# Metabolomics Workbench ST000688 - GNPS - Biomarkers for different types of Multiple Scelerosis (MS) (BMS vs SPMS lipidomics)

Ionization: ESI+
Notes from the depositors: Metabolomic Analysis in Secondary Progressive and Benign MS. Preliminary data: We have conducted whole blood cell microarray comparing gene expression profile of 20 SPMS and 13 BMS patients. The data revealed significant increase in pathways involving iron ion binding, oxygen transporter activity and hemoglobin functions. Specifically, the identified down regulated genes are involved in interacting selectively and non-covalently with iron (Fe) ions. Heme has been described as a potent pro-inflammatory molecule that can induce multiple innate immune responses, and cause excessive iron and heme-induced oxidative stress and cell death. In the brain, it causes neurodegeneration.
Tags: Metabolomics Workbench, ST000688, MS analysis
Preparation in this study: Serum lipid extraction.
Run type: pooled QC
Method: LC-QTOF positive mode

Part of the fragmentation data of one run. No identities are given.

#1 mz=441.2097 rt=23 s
# mass/charge  rel. int.
441.209  1.000
277.102  0.782
276.901  0.393
112.896  0.322
359.104  0.145
136.940  0.067
260.927  0.055
300.945  0.051
299.008  0.039
135.002  0.035
284.971  0.034

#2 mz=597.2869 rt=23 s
# mass/charge  rel. int.
268.998  1.000
433.004  0.598
515.007  0.438
186.995  0.414
351.002  0.084
104.992  0.053
597.287  0.048

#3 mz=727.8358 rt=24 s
# mass/charge  rel. int.
300.946  1.000
563.935  0.929
547.959  0.726
465.954  0.692
284.972  0.658
301.949  0.575
727.833  0.551
464.952  0.521
218.942  0.449
546.958  0.423
562.931  0.348
316.919  0.340
136.940  0.324
285.976  0.322
530.978  0.316
448.981  0.298
481.928  0.286
383.953  0.285

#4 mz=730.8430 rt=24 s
# mass/charge  rel. int.
566.892  1.000
648.894  0.884
484.889  0.762
262.924  0.630
260.927  0.619
284.972  0.562
426.931  0.487
508.932  0.380
402.885  0.343
566.930  0.322
506.938  0.305
292.873  0.302
671.185  0.300
276.900  0.291
566.725  0.255
424.936  0.234
268.998  0.230
588.936  0.226

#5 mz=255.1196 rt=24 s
# mass/charge  rel. int.
194.091  1.000
237.096  0.397
192.075  0.212
114.891  0.186
193.084  0.131
112.894  0.125
179.069  0.078
165.066  0.044

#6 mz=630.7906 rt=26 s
# mass/charge  rel. int.
466.951  1.000
302.944  0.816
548.954  0.625
286.970  0.493
284.971  0.482
138.937  0.318
220.940  0.293
450.977  0.252
448.976  0.234
530.981  0.214
384.946  0.209
532.980  0.209
300.945  0.179
202.969  0.178
204.966  0.160
136.939  0.128
451.130  0.115
570.917  0.106

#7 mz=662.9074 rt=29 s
# mass/charge  rel. int.
662.907  1.000
409.161  0.848
602.857  0.822
482.926  0.620
564.934  0.535
318.919  0.531
480.924  0.491
300.947  0.419
218.941  0.406
136.940  0.399
498.899  0.360
627.208  0.346
425.138  0.317
286.969  0.312
302.943  0.304
580.813  0.296
416.864  0.296
284.972  0.272

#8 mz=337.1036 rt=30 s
# mass/charge  rel. int.
337.104  1.000
255.097  0.063
254.854  0.062
254.912  0.057
255.076  0.052
172.906  0.050
96.922  0.040
255.154  0.039
112.895  0.031
319.225  0.026
191.078  0.026
305.169  0.024
269.000  0.024
319.160  0.022
301.223  0.022
194.889  0.019
277.095  0.018
291.225  0.018

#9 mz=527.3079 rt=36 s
# mass/charge  rel. int.
527.309  1.000
113.106  0.697
453.165  0.507
112.894  0.058

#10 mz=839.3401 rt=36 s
# mass/charge  rel. int.
453.166  1.000
425.135  0.216
839.339  0.124

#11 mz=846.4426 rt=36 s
# mass/charge  rel. int.
415.210  1.000
432.237  0.494
846.443  0.165
119.085  0.136
281.137  0.071

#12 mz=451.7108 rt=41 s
# mass/charge  rel. int.
239.146  1.000
435.306  0.736
399.291  0.705
417.297  0.601
433.331  0.551
387.322  0.521
433.350  0.367
133.089  0.204
317.211  0.157
101.060  0.089

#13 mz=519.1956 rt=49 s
# mass/charge  rel. int.
437.193  1.000
459.174  0.208
519.196  0.119

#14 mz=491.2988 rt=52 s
# mass/charge  rel. int.
491.299  1.000
473.363  0.048
431.352  0.036
455.347  0.027
432.216  0.024
435.231  0.020
409.194  0.020
403.359  0.018
449.143  0.014
413.342  0.013
119.084  0.012
59.062  0.009
317.248  0.009
453.158  0.009
437.342  0.009
427.350  0.009
379.166  0.008
323.108  0.008

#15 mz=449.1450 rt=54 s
# mass/charge  rel. int.
393.086  1.000
449.147  0.737
337.024  0.379
431.352  0.281
413.341  0.124
260.990  0.097
403.356  0.077
389.343  0.064

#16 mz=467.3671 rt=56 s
# mass/charge  rel. int.
467.370  1.000
450.151  0.906
394.089  0.761
431.351  0.715
351.093  0.644
449.359  0.489
407.156  0.474
413.338  0.445
389.341  0.394
393.086  0.284
403.355  0.281
338.028  0.244
407.183  0.162
432.351  0.107
337.021  0.101
450.365  0.097
295.032  0.094
371.328  0.085

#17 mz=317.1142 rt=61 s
# mass/charge  rel. int.
317.115  1.000
282.250  0.600
300.264  0.348
256.962  0.275
264.240  0.077
274.975  0.071
196.951  0.065
246.228  0.055
133.064  0.051
236.237  0.051
98.976  0.049
299.266  0.047
69.072  0.046
134.107  0.044
96.093  0.040
257.114  0.035
250.191  0.035
120.087  0.030

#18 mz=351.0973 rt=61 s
# mass/charge  rel. int.
351.099  1.000
277.085  0.123
193.065  0.062
319.221  0.028
259.072  0.027
221.092  0.018
201.132  0.016
333.240  0.016
231.079  0.015
133.068  0.013
218.066  0.012
233.060  0.011
268.998  0.011
333.277  0.010
186.996  0.009
133.030  0.008
165.073  0.007
249.089  0.007

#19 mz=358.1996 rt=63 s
# mass/charge  rel. int.
358.200  1.000
341.092  0.502
313.142  0.434
256.965  0.425
149.022  0.269
341.304  0.209
91.057  0.180
299.256  0.174
205.086  0.163
281.250  0.162
274.972  0.134
341.272  0.131
323.253  0.123
263.236  0.105
309.242  0.092
312.323  0.057
291.217  0.055
341.235  0.045

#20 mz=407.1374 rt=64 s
# mass/charge  rel. int.
407.138  1.000
347.149  0.083
133.065  0.043
351.093  0.022
195.119  0.022
389.338  0.018
371.295  0.015
389.323  0.010
361.180  0.010

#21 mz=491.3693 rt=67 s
# mass/charge  rel. int.
491.369  1.000
432.219  0.424
473.361  0.109
379.164  0.078
431.351  0.068
104.107  0.060
431.227  0.051
377.270  0.047
409.169  0.042
146.979  0.042
267.040  0.040
431.205  0.036
455.356  0.030
286.243  0.026
263.129  0.023
247.171  0.022
149.095  0.021
395.329  0.021

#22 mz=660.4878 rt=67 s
# mass/charge  rel. int.
643.368  1.000
660.489  0.305
215.126  0.115
429.247  0.104
557.294  0.054

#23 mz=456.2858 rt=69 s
# mass/charge  rel. int.
456.286  1.000
156.138  0.315
88.113  0.104
59.062  0.047
235.206  0.036
439.339  0.027
397.206  0.021
358.954  0.020
60.059  0.015
344.936  0.015
189.153  0.014
279.223  0.013

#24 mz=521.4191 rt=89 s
# mass/charge  rel. int.
184.073  1.000
503.332  0.416
185.076  0.245
104.108  0.209
125.000  0.064
503.409  0.060
105.111  0.054

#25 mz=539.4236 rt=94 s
# mass/charge  rel. int.
521.422  1.000
539.430  0.512
503.410  0.402
522.424  0.205
391.355  0.127
504.410  0.118
467.391  0.078
379.282  0.077
223.173  0.071
457.399  0.070
485.407  0.062
129.055  0.052
371.299  0.051
343.264  0.047
437.201  0.044

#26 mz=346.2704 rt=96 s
# mass/charge  rel. int.
346.274  1.000
329.003  0.320
176.991  0.198
295.188  0.128
98.984  0.120
147.118  0.090
147.028  0.090
330.011  0.068
265.219  0.061
251.235  0.059
111.047  0.059
162.943  0.047
252.997  0.044
79.054  0.033
311.258  0.033
201.162  0.026
174.991  0.025

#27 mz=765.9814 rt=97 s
# mass/charge  rel. int.
518.321  1.000
459.247  0.285
519.324  0.160
765.984  0.136

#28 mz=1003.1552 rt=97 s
# mass/charge  rel. int.
1003.158  1.000
496.338  0.114
991.669  0.091
992.671  0.033
497.339  0.020
755.493  0.016
184.071  0.015
518.316  0.014
104.107  0.013
478.327  0.012
911.535  0.010
999.925  0.010
510.355  0.009
1000.409  0.007
775.422  0.006

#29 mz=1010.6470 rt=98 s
# mass/charge  rel. int.
1010.645  1.000
762.982  0.039
763.480  0.020
518.322  0.017
926.524  0.016
104.107  0.016
510.356  0.015
1007.891  0.013
811.488  0.011
515.311  0.009
1007.379  0.006
496.341  0.006

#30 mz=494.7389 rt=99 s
# mass/charge  rel. int.
184.073  1.000
375.178  0.796
459.380  0.510
435.244  0.414
435.177  0.290
88.111  0.261
477.390  0.260
165.032  0.204
327.196  0.144
89.061  0.131
185.078  0.108
125.000  0.089
476.385  0.087
86.099  0.074
104.107  0.061
229.003  0.060
133.082  0.046

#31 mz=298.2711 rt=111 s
# mass/charge  rel. int.
281.244  1.000
281.268  1.000
243.063  0.929
239.115  0.922
186.999  0.917
137.131  0.872
130.934  0.853
137.095  0.698
69.072  0.681
118.919  0.650
168.009  0.579
150.032  0.548
81.035  0.537
70.081  0.499
256.969  0.478
245.224  0.467
97.103  0.440
196.916  0.418

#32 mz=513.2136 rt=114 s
# mass/charge  rel. int.
457.150  1.000
513.213  0.284

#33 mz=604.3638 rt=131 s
# mass/charge  rel. int.
604.362  1.000
74.098  0.169
119.086  0.109
546.350  0.099
531.272  0.031
487.276  0.027
133.066  0.021
569.324  0.016
441.322  0.015
341.308  0.013
146.981  0.012
368.167  0.011
117.071  0.010

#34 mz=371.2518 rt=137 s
# mass/charge  rel. int.
371.254  1.000
129.053  0.155
147.067  0.041
111.047  0.039
355.289  0.033
281.047  0.029
313.167  0.027
297.172  0.027
287.233  0.026
71.090  0.023
355.100  0.022
259.187  0.015
311.179  0.014
95.084  0.011
241.180  0.009
135.114  0.009

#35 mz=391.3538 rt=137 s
# mass/charge  rel. int.
149.023  1.000
391.356  0.964
167.033  0.144
331.145  0.092
59.062  0.065
123.116  0.049

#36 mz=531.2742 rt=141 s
# mass/charge  rel. int.
531.274  1.000
119.085  0.753
133.064  0.139
397.202  0.079
411.180  0.073
307.116  0.059
472.305  0.058
235.147  0.043
263.126  0.032

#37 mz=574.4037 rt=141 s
# mass/charge  rel. int.
574.396  1.000
556.441  0.086
184.072  0.071
514.326  0.053
279.159  0.051
389.195  0.051
195.079  0.044
133.086  0.043
556.373  0.041
411.311  0.041
557.447  0.035
472.194  0.032
454.192  0.031
515.252  0.027
453.194  0.025
205.088  0.017
104.109  0.016
149.019  0.016

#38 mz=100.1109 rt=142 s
# mass/charge  rel. int.
55.056  1.000
83.087  0.837
100.113  0.355

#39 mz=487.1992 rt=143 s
# mass/charge  rel. int.
487.200  1.000
219.054  0.109
146.980  0.043
341.305  0.033
469.411  0.020
452.381  0.019
353.126  0.019
224.057  0.014
217.090  0.013
461.322  0.010
353.118  0.009
119.091  0.007

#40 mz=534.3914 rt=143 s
# mass/charge  rel. int.
534.392  1.000
119.085  0.178
120.088  0.120
237.165  0.093
238.169  0.091
104.110  0.090
433.154  0.044
184.072  0.042
133.065  0.039
475.269  0.034
195.120  0.027
517.329  0.026
475.228  0.025
251.147  0.025
310.126  0.020
131.086  0.020
439.124  0.016
119.106  0.008

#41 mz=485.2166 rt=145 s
# mass/charge  rel. int.
485.216  1.000
305.232  0.362
429.157  0.229
327.226  0.172
223.051  0.136
323.243  0.128
365.288  0.116
365.252  0.106
383.266  0.064
279.114  0.059
335.173  0.058
467.386  0.057
403.220  0.056
383.298  0.046
425.313  0.043
373.101  0.034
205.041  0.026
341.252  0.024

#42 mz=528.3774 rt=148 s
# mass/charge  rel. int.
528.382  1.000
501.375  0.147
184.073  0.106
186.076  0.098
185.075  0.079
510.370  0.073
105.109  0.037
187.079  0.036
104.107  0.023
511.355  0.017
469.233  0.017
487.206  0.013
526.695  0.009
125.002  0.009
188.080  0.008
163.144  0.007

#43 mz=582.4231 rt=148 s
# mass/charge  rel. int.
524.370  1.000
441.763  0.166
487.280  0.161
184.073  0.112
341.306  0.092
582.422  0.082
506.361  0.061
300.291  0.042

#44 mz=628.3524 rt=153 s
# mass/charge  rel. int.
546.352  1.000
628.355  0.701
487.280  0.463
104.107  0.291
465.234  0.264
568.339  0.134
611.481  0.127
415.253  0.123
593.480  0.080
105.110  0.070
133.087  0.064
341.305  0.041

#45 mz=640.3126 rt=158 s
# mass/charge  rel. int.
640.314  1.000
584.251  0.385
583.246  0.108
528.187  0.081
527.186  0.048
395.092  0.026
339.027  0.019

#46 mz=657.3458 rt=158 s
# mass/charge  rel. int.
640.314  1.000
584.251  0.303
637.304  0.273
638.307  0.260
583.249  0.112
582.246  0.102
581.242  0.098
639.311  0.080
528.188  0.062
527.184  0.051

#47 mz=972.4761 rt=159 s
# mass/charge  rel. int.
637.306  1.000
654.331  0.258
638.310  0.190
972.482  0.150
581.243  0.142
655.335  0.046

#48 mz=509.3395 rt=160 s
# mass/charge  rel. int.
509.345  1.000
491.343  0.231
492.297  0.092
477.390  0.091
449.158  0.088
492.276  0.062
368.333  0.053
491.411  0.031
187.147  0.019

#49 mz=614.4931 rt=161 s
# mass/charge  rel. int.
614.496  1.000
579.496  0.617
281.246  0.538
561.487  0.421
597.507  0.407
317.270  0.288
263.236  0.213
299.257  0.194
229.144  0.120
245.226  0.116
311.297  0.109
543.476  0.107
596.399  0.085
419.353  0.074
423.387  0.071
119.085  0.071
401.339  0.067
415.251  0.064

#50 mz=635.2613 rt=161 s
# mass/charge  rel. int.
355.215  1.000
553.253  0.579
373.225  0.381
184.071  0.303
337.203  0.292
581.241  0.192
617.411  0.113
589.449  0.110
523.154  0.104
361.158  0.094
185.075  0.083
525.178  0.078
617.509  0.057

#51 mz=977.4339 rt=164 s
# mass/charge  rel. int.
659.286  1.000
977.438  0.669
660.289  0.157

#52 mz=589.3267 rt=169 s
# mass/charge  rel. int.
589.327  1.000
59.063  0.349

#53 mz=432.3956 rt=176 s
# mass/charge  rel. int.
432.393  1.000
313.300  0.508
311.293  0.215
312.296  0.205
415.210  0.099
119.084  0.069
415.257  0.029

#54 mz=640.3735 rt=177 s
# mass/charge  rel. int.
640.372  1.000
102.129  0.350
339.251  0.120
619.487  0.110
584.253  0.107
580.391  0.106
595.491  0.101
528.186  0.087
605.519  0.081
623.523  0.069
539.254  0.064
583.274  0.040
101.116  0.039
457.380  0.035
413.293  0.034
541.264  0.026
279.238  0.018
100.121  0.017

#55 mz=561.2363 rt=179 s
# mass/charge  rel. int.
561.238  1.000
502.296  0.028
543.474  0.021
405.364  0.012
525.472  0.012
545.915  0.009
307.265  0.009
417.379  0.008
335.287  0.007
544.904  0.007
543.337  0.007
95.087  0.007
479.254  0.007
430.398  0.006
293.247  0.006
385.305  0.006
81.071  0.005

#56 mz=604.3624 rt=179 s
# mass/charge  rel. int.
604.359  1.000
74.097  0.295
324.279  0.175
323.277  0.092
546.350  0.076
531.272  0.074
587.323  0.060
184.076  0.037
411.175  0.037
119.087  0.028
527.914  0.025
287.255  0.024
427.306  0.022
569.420  0.017
228.996  0.016
375.261  0.014
305.265  0.013

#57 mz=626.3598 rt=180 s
# mass/charge  rel. int.
626.358  1.000
88.113  0.342
433.364  0.094
609.405  0.023
624.350  0.021
167.070  0.020
539.249  0.017

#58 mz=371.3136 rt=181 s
# mass/charge  rel. int.
355.069  1.000
371.314  0.668
129.054  0.586
267.002  0.459
356.073  0.388
111.042  0.301
88.115  0.271
285.007  0.256
310.308  0.207
281.049  0.207
241.179  0.176
353.307  0.174
73.047  0.167
147.066  0.137
265.019  0.134
259.191  0.099
57.071  0.086
83.049  0.075

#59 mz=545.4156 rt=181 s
# mass/charge  rel. int.
545.414  1.000
435.168  0.663
229.003  0.253
379.101  0.141
183.040  0.097
527.483  0.092
321.238  0.069
165.032  0.057
273.180  0.040
485.364  0.030

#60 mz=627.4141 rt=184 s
# mass/charge  rel. int.
219.174  1.000
627.412  0.845
610.406  0.177
567.390  0.118
434.365  0.052
489.468  0.049
203.143  0.047

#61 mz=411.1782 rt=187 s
# mass/charge  rel. int.
329.241  1.000
351.306  0.402
133.065  0.340
411.177  0.317
361.308  0.107
393.362  0.104
67.054  0.049
104.990  0.045

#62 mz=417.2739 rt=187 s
# mass/charge  rel. int.
417.274  1.000
399.327  0.074
381.307  0.064
335.126  0.031
119.083  0.022
147.116  0.016
123.120  0.015
381.289  0.013
151.075  0.012
149.026  0.012
313.284  0.012
298.285  0.012
120.086  0.011
117.068  0.011
399.383  0.010
69.072  0.008
297.241  0.006

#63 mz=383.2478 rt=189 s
# mass/charge  rel. int.
323.226  1.000
341.236  0.415
359.247  0.058
301.142  0.045

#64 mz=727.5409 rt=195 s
# mass/charge  rel. int.
667.519  1.000
443.269  0.176
309.210  0.146
727.543  0.070
383.249  0.051
327.220  0.048

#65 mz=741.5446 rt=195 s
# mass/charge  rel. int.
741.542  1.000
309.212  0.046
327.222  0.035
667.513  0.026
449.304  0.025
558.490  0.023
184.076  0.021
681.412  0.021
681.494  0.021
415.271  0.020
682.457  0.016
667.552  0.015
315.232  0.014
558.355  0.014
724.460  0.011
681.532  0.008
659.283  0.008

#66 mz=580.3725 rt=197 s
# mass/charge  rel. int.
302.145  1.000
219.174  0.989
562.491  0.903
301.141  0.884
545.493  0.280
544.480  0.206
171.100  0.122
520.328  0.120
526.473  0.117
563.467  0.114
520.280  0.103
545.435  0.098
153.089  0.089
563.353  0.089
562.360  0.089
392.398  0.083
125.096  0.077
527.482  0.065

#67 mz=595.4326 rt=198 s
# mass/charge  rel. int.
595.430  1.000
560.474  0.451
578.484  0.324
577.483  0.131
542.461  0.086
524.453  0.066
559.469  0.063
489.465  0.049
317.205  0.047
406.380  0.038
535.238  0.037
577.417  0.037
279.232  0.036
280.234  0.035
405.371  0.035
341.198  0.033
478.396  0.031
514.468  0.026

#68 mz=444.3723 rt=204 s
# mass/charge  rel. int.
325.310  1.000
311.294  0.793
324.229  0.375
59.062  0.253
323.225  0.145
342.240  0.131
427.381  0.128
384.254  0.106
199.168  0.098
399.258  0.097
341.236  0.092
391.350  0.088
185.116  0.068
409.337  0.067
203.128  0.057
345.352  0.051
310.210  0.049
57.075  0.048

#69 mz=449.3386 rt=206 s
# mass/charge  rel. int.
59.063  1.000
389.267  0.198
431.312  0.104
388.961  0.066

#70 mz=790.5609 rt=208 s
# mass/charge  rel. int.
790.558  1.000
184.072  0.214
772.550  0.198
177.089  0.030
787.916  0.011

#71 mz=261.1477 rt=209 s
# mass/charge  rel. int.
98.976  1.000
141.003  0.469
159.031  0.359
99.978  0.309
140.002  0.255
200.064  0.243
160.036  0.217
143.057  0.123
141.038  0.082
54.986  0.051
201.058  0.049

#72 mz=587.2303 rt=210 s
# mass/charge  rel. int.
587.226  1.000
570.379  0.045
357.103  0.011
585.336  0.007

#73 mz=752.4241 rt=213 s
# mass/charge  rel. int.
752.427  1.000
184.073  0.051
534.263  0.025
478.194  0.014
88.112  0.012
185.076  0.010
569.415  0.010
219.178  0.010
653.323  0.007
272.102  0.006
534.254  0.006

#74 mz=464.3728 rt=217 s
# mass/charge  rel. int.
464.378  1.000
74.097  0.850
165.090  0.527
429.370  0.268
149.023  0.250
447.283  0.192
429.087  0.184
341.019  0.146
171.138  0.110
382.296  0.077
446.414  0.056
324.984  0.047
432.356  0.046
447.097  0.042
447.123  0.042
447.350  0.042
447.377  0.042
446.363  0.042
